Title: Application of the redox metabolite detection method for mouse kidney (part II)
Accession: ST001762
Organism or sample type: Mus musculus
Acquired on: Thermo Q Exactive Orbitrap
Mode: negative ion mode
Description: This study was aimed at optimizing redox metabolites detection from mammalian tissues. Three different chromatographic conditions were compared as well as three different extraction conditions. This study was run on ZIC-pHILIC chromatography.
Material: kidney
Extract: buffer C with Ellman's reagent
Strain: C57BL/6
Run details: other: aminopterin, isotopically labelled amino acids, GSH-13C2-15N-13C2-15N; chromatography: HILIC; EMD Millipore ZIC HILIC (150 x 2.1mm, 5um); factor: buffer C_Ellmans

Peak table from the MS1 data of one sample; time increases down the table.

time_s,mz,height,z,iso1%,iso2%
290,196.029,2.7e5,-,-,-
290,177.092,2.3e5,-,-,-
290,258.004,1.9e5,-,-,-
290,418.943,1.9e5,-,-,-
290,143.999,1.9e5,-,-,-
290,235.121,1.7e5,-,-,-
290,257.956,1.5e5,-,-,-
291,319.014,3.2e5,-,-,-
291,113.024,2.6e5,-,-,-
291,395.995,2.4e5,-,-,-
291,139.985,2.1e5,-,-,-
291,99.009,2.0e5,-,-,-
291,170.010,1.9e5,-,-,-
291,327.045,1.9e5,-,-,-
291,213.982,1.2e5,-,-,-
291,105.936,1.2e5,-,-,-
293,728.000,8.6e5,-,-,-
293,241.217,5.4e5,-,-,-
293,277.944,3.5e5,-,-,-
293,168.082,3.3e5,-,-,-
293,316.040,3.2e5,-,-,-
293,425.989,3.2e5,-,-,-
293,553.004,2.5e5,-,-,-
293,309.985,2.4e5,-,-,-
293,162.002,2.4e5,-,-,-
293,319.515,2.2e5,-,-,-
293,111.994,2.1e5,-,-,-
293,217.987,2.1e5,-,-,-
293,625.951,2.0e5,-,-,-
293,555.021,1.9e5,-,-,-
293,201.992,1.9e5,-,-,-
293,88.004,1.7e5,-,-,-
293,123.986,1.5e5,-,-,-
293,378.971,1.2e5,-,-,-
293,399.961,1.1e5,-,-,-
293,270.043,9.5e4,-,-,-
294,351.012,9.7e5,-,-,-
294,487.132,8.3e5,-,-,-
294,104.043,5.4e5,-,-,-
294,135.945,3.9e5,-,-,-
294,196.984,2.4e5,-,-,-
294,261.150,2.3e5,-,-,-
294,222.982,2.1e5,-,-,-
294,296.100,1.9e5,-,-,-
294,95.014,1.8e5,-,-,-
294,144.976,1.7e5,-,-,-
294,235.122,1.5e5,-,-,-
294,269.067,1.3e5,-,-,-
294,394.872,1.1e5,-,-,-
294,395.038,1.1e5,-,-,-
294,72.993,9.4e4,-,-,-
295,607.064,4.6e5,-,-,-
297,363.012,1.3e5,-,-,-
297,586.994,5.2e5,-,-,-
297,394.931,5.0e5,-,-,-
297,281.018,3.5e5,-,-,-
297,233.155,2.6e5,-,-,-
297,309.034,2.4e5,-,-,-
297,171.103,2.1e5,-,-,-
297,276.009,1.5e5,-,-,-
297,305.037,1.4e5,-,-,-
297,661.018,1.1e5,-,-,-
297,394.760,1.1e5,-,-,-
299,123.015,9.1e5,-,-,-
299,174.099,8.8e5,-,-,-
299,108.004,2.5e5,-,-,-
299,794.939,2.3e5,-,-,-
299,608.066,2.0e5,-,-,-
299,114.936,2.0e5,-,-,-
299,446.099,1.9e5,-,-,-
299,256.974,1.9e5,-,-,-
299,105.936,1.8e5,-,-,-
299,294.993,1.7e5,-,-,-
299,353.008,1.7e5,-,-,-
299,287.923,1.6e5,-,-,-
299,205.160,1.6e5,-,-,-
299,276.982,1.4e5,-,-,-
299,297.048,1.2e5,-,-,-
299,277.995,1.2e5,-,-,-
300,443.075,1.2e5,-,-,-
300,166.054,6.4e5,-,-,-
300,411.124,3.7e5,1,30,-
300,172.958,3.1e5,-,-,-
300,87.045,2.5e5,-,-,-
300,763.566,2.2e5,-,-,-
300,80.965,2.1e5,-,-,-
300,382.982,1.5e5,-,-,-
300,267.233,1.4e5,-,-,-
300,96.970,1.2e5,-,-,-
300,249.149,1.2e5,-,-,-
302,341.080,9.8e5,-,-,-
302,410.960,6.9e5,-,-,-
302,277.944,6.3e5,-,-,-
302,625.951,5.5e5,-,-,-
302,245.078,5.5e5,-,-,-
302,182.010,3.3e5,-,-,-
302,428.933,3.2e5,-,-,-
302,495.118,3.0e5,-,-,-
302,394.923,2.9e5,-,-,-
302,431.588,2.5e5,-,-,-
302,235.171,2.1e5,-,-,-
302,217.987,2.0e5,-,-,-
302,232.986,1.8e5,-,-,-
302,488.135,1.7e5,-,-,-
302,294.180,1.6e5,-,-,-
302,284.268,1.5e5,-,-,-
302,177.979,1.5e5,-,-,-
302,279.039,1.4e5,-,-,-
302,456.940,1.3e5,-,-,-
302,258.094,1.3e5,-,-,-
302,247.011,1.2e5,-,-,-
302,241.021,1.1e5,-,-,-
302,647.023,1.1e5,-,-,-
302,262.989,1.0e5,-,-,-
302,243.985,9.9e4,-,-,-
302,435.090,9.9e4,-,-,-
303,344.036,2.3e5,-,-,-
303,96.978,4.2e5,-,-,-
303,337.013,3.9e5,-,-,-
303,306.058,2.9e5,-,-,-
303,239.140,9.5e4,-,-,-
304,563.039,2.8e5,-,-,-
304,336.073,6.9e5,-,-,-
304,443.108,2.7e5,-,-,-
304,813.926,2.5e5,-,-,-
304,179.056,2.1e5,-,-,-
304,165.997,2.1e5,-,-,-
304,427.119,1.7e5,-,-,-
304,228.205,1.3e5,-,-,-
304,263.023,1.2e5,-,-,-
304,378.971,1.1e5,-,-,-
304,337.022,1.1e5,-,-,-
306,135.986,2.8e5,-,-,-
306,122.968,1.8e5,-,-,-
306,99.009,1.7e5,-,-,-
306,90.971,1.7e5,-,-,-
306,103.999,1.5e5,-,-,-
306,284.268,1.2e5,-,-,-
306,272.999,1.1e5,-,-,-
307,325.185,4.7e5,-,-,-
307,341.080,4.6e5,-,-,-
307,216.979,3.0e5,-,-,-
307,255.032,2.9e5,-,-,-
307,328.046,2.8e5,-,-,-
307,333.094,2.7e5,-,-,-
307,395.995,1.9e5,-,-,-
307,215.995,1.6e5,-,-,-
307,171.103,1.6e5,-,-,-
307,130.023,1.5e5,-,-,-
307,262.984,1.3e5,-,-,-
307,394.756,1.2e5,-,-,-
307,228.978,1.1e5,-,-,-
307,499.972,1.1e5,-,-,-
309,201.058,3.5e5,-,-,-
309,84.009,2.6e5,-,-,-
309,251.104,1.6e5,-,-,-
309,379.102,1.3e5,-,-,-
309,253.130,1.3e5,-,-,-
309,281.114,1.1e5,-,-,-
309,401.082,1.0e5,-,-,-
310,564.042,9.9e4,-,-,-
310,336.021,7.5e5,-,-,-
310,293.176,5.8e5,-,-,-
310,417.951,2.8e5,-,-,-
310,144.976,2.2e5,-,-,-
310,196.984,2.1e5,-,-,-
310,75.009,1.9e5,-,-,-
310,337.076,1.5e5,-,-,-
310,566.031,1.3e5,-,-,-
310,239.140,1.2e5,-,-,-
312,89.020,4.5e5,-,-,-
312,584.978,4.0e5,-,-,-
312,221.012,3.1e5,-,-,-
312,263.041,2.9e5,-,-,-
312,89.014,2.3e5,-,-,-
312,93.035,2.1e5,-,-,-
312,834.905,1.8e5,-,-,-
312,209.003,1.3e5,-,-,-
312,576.918,1.3e5,-,-,-
313,425.060,2.7e5,-,-,-
313,235.171,1.5e5,-,-,-
313,374.079,1.4e5,-,-,-
313,459.601,1.4e5,-,-,-
313,382.551,1.3e5,-,-,-
313,431.588,1.2e5,-,-,-
313,284.268,1.2e5,-,-,-
313,314.198,1.0e5,-,-,-
313,551.041,9.7e4,-,-,-
315,244.131,1.0e5,-,-,-
316,582.019,1.5e5,-,-,-
316,91.040,1.2e6,-,-,-
316,76.970,7.7e5,-,-,-
316,136.028,4.3e5,-,-,-
316,189.058,4.2e5,-,-,-
316,179.056,3.6e5,-,-,-
316,293.052,3.4e5,1,27,-
316,200.041,3.2e5,-,-,-
316,177.092,2.9e5,-,-,-
316,172.987,2.8e5,-,-,-
316,324.094,2.1e5,-,-,-
